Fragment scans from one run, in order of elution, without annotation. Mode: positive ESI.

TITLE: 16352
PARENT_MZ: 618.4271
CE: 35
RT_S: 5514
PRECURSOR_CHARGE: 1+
221.1107;30.6
233.1215;34.6
255.2675;39.3
383.3007;31.2
414.3486;36.8
490.4827;25.7
582.5112;100.0
583.5120;28.1
600.4255;69.0
601.4713;27.8
//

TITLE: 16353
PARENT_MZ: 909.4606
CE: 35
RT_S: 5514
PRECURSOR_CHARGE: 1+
631.3500;100.0
681.5147;10.2
697.4163;42.0
744.8018;8.1
747.5936;13.1
871.2055;8.3
873.6917;9.7
890.0336;7.9
890.7062;35.7
891.6404;24.2
//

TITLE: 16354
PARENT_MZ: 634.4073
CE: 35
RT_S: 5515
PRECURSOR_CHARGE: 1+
282.2919;11.8
313.3052;21.5
341.2968;2.3
378.2454;2.5
407.4305;7.2
493.4288;100.0
591.2889;18.8
615.4797;8.1
616.6161;65.6
//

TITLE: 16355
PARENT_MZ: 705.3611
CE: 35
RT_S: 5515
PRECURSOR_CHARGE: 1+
455.3586;32.3
491.4122;30.4
507.3695;100.0
646.6174;30.9
647.6281;13.3
656.5783;24.2
669.5148;13.5
686.5329;27.2
687.4449;82.2
688.4479;26.5
//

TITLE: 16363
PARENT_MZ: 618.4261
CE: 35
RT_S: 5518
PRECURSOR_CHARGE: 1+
221.1224;21.0
233.1366;21.9
255.1668;24.2
360.2650;20.5
383.2863;27.9
414.3254;27.2
490.3939;32.0
582.5635;100.0
599.4857;40.6
600.4565;88.6
//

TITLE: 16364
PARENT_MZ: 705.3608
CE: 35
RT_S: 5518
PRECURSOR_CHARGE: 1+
271.3041;19.9
455.2405;47.5
491.2603;47.3
507.3195;100.0
646.5042;24.9
647.6824;21.2
658.7769;24.2
677.3367;23.3
686.5695;30.8
687.5205;91.7
//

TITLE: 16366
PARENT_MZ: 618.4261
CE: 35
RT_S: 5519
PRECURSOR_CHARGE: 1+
221.1696;30.1
233.1980;27.7
255.2083;27.7
383.2806;38.0
414.3214;32.7
490.4615;24.3
582.4203;100.0
583.4667;32.0
600.4382;91.2
601.4542;34.9
//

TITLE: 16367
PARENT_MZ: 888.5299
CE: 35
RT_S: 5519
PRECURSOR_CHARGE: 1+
511.5228;9.0
529.5313;100.0
531.5733;8.1
637.1116;11.3
655.3777;14.3
673.4380;87.2
691.6220;9.9
853.6424;10.3
871.0230;17.2
871.6857;14.1
//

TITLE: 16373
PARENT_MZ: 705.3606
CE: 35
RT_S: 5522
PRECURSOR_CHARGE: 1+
377.1662;9.9
455.3549;30.6
491.3301;36.1
507.3256;100.0
543.4197;14.3
614.2730;11.1
645.6354;27.0
668.3228;16.6
686.5563;52.6
687.6279;52.2
//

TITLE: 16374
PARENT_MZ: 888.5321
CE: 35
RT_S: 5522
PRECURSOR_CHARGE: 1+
486.3893;23.8
529.5995;84.3
615.5000;18.6
673.6095;20.0
726.7287;36.6
824.1780;17.8
844.1813;32.3
847.2153;21.2
869.8609;100.0
870.8250;26.6
//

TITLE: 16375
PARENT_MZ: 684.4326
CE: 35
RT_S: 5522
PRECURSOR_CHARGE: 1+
341.1425;42.8
355.2365;25.3
429.1581;100.0
487.3281;48.8
505.6072;17.7
585.0082;17.5
624.8849;18.2
639.3387;29.0
665.7020;65.0
667.5532;19.3
//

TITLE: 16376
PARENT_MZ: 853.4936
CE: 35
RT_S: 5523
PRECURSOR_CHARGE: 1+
479.7789;34.9
553.0865;47.0
624.5842;54.7
689.6650;41.9
704.8675;33.1
779.1642;41.0
807.6253;50.0
817.4102;48.7
834.6470;77.6
835.6130;100.0
//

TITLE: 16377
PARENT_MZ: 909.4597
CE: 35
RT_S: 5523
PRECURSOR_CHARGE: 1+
563.4944;9.3
631.3174;100.0
646.6413;20.2
684.5495;13.2
697.5552;56.2
726.3394;12.2
747.6909;12.8
795.4105;13.7
890.5245;45.3
891.4177;34.3
//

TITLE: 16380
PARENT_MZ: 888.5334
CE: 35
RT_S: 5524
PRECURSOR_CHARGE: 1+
529.5779;72.1
575.6037;31.3
613.3840;39.4
631.4108;30.8
645.5577;30.6
659.4958;42.7
673.4186;35.9
754.3306;46.5
869.7608;100.0
870.7766;41.8
//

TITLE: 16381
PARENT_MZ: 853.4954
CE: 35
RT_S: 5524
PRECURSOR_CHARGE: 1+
265.1976;34.4
395.2318;42.9
463.3535;29.5
466.2843;38.7
473.5632;58.1
792.7742;38.9
809.1478;35.7
834.6953;100.0
835.4395;88.9
836.1528;44.6
//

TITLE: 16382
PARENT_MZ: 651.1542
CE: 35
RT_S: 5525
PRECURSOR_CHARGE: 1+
271.0757;100.0
403.1738;2.2
433.1792;5.1
475.2743;2.5
519.2171;58.6
565.1724;4.0
632.5136;4.7
633.5692;3.9
//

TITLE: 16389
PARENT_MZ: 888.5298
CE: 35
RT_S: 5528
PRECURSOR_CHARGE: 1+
428.9387;18.0
529.4820;41.7
551.5679;23.3
660.5391;17.7
673.4195;26.3
724.4167;17.6
764.7795;17.4
827.5667;22.8
869.4871;100.0
870.4518;36.3
//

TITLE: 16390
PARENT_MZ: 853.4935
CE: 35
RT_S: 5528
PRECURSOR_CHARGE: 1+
413.4496;20.5
546.5883;21.0
557.1138;23.2
659.4415;16.1
712.4750;18.0
763.4634;33.3
764.4914;21.6
781.4023;20.3
795.5828;19.0
835.3298;100.0
//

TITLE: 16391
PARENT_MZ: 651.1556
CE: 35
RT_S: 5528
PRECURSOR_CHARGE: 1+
271.1136;100.0
433.1575;5.6
475.1702;3.2
519.1618;54.2
565.1816;5.9
632.6295;3.5
633.5715;3.6
//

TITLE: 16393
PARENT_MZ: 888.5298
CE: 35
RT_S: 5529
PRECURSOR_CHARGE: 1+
373.2897;10.9
529.5833;87.7
530.7347;13.2
665.4764;11.1
673.4592;100.0
801.5023;15.1
844.8262;18.6
852.8415;11.6
870.8574;36.2
871.7366;31.2
//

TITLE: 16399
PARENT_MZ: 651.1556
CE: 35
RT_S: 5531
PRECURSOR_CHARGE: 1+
271.1150;100.0
403.2040;3.1
432.9733;5.4
475.1412;4.8
519.2088;57.0
565.1126;5.0
619.2947;3.1
632.4626;4.0
633.6160;2.6
//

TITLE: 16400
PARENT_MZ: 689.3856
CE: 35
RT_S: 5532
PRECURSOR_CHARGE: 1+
439.3966;19.1
491.3531;100.0
670.5203;2.4
671.4856;3.3
//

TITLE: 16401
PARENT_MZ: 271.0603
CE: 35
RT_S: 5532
152.9510;31.8
197.0743;5.1
202.9963;100.0
215.1754;7.4
225.1228;5.1
228.2140;6.7
229.0283;14.1
243.0726;8.5
252.2382;5.8
253.2272;20.8
//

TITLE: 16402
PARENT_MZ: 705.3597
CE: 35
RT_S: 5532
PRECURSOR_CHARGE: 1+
427.3850;20.4
455.1769;27.4
491.3958;26.3
507.2871;85.1
524.2688;20.7
647.4435;39.0
670.4621;21.3
687.6480;100.0
688.6669;29.9
689.5818;25.2
//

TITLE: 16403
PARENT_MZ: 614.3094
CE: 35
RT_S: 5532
281.3278;11.7
282.1533;11.5
381.2881;16.7
490.2694;10.7
539.5394;14.4
555.8442;11.7
567.4954;11.5
568.2438;20.3
595.5170;100.0
596.5726;40.2
//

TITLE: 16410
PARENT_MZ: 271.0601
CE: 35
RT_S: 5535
147.1681;6.5
152.9885;72.2
203.0378;100.0
211.1876;9.0
225.1713;12.4
228.2407;6.5
229.0602;30.5
243.1849;13.3
252.1757;8.9
253.1628;32.4
//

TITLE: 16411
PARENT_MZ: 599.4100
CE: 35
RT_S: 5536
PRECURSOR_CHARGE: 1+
221.2011;23.5
377.3837;10.6
391.3823;17.3
405.3642;12.2
415.3464;12.0
507.4418;92.7
541.6036;10.7
563.4670;16.7
580.6590;42.8
581.5626;100.0
//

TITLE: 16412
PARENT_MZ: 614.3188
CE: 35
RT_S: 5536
342.9987;19.6
351.3116;22.2
432.9590;22.3
483.3159;23.8
568.2165;44.9
569.5934;21.1
581.3569;17.7
595.3718;100.0
596.6558;88.1
597.5436;18.0
//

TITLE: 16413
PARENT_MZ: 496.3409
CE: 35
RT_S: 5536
184.0234;26.7
478.4191;100.0
//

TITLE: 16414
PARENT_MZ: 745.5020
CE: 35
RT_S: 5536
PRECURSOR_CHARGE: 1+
409.2118;27.0
449.5020;36.0
467.4235;64.3
468.3946;44.1
503.7324;26.4
517.5453;24.3
545.6320;23.9
573.3870;33.9
727.6306;100.0
728.9970;27.4
//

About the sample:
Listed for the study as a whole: Petroselinum crispum, blank sample
Acquired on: LTQ-FT (Thermo Fisher Scientific)
Sample: treatment: cultivation shelf grown, 34S labeled; cultivar: Paramount; organism: Petroselinum crispum
Study: LC-MS analysis of parsley
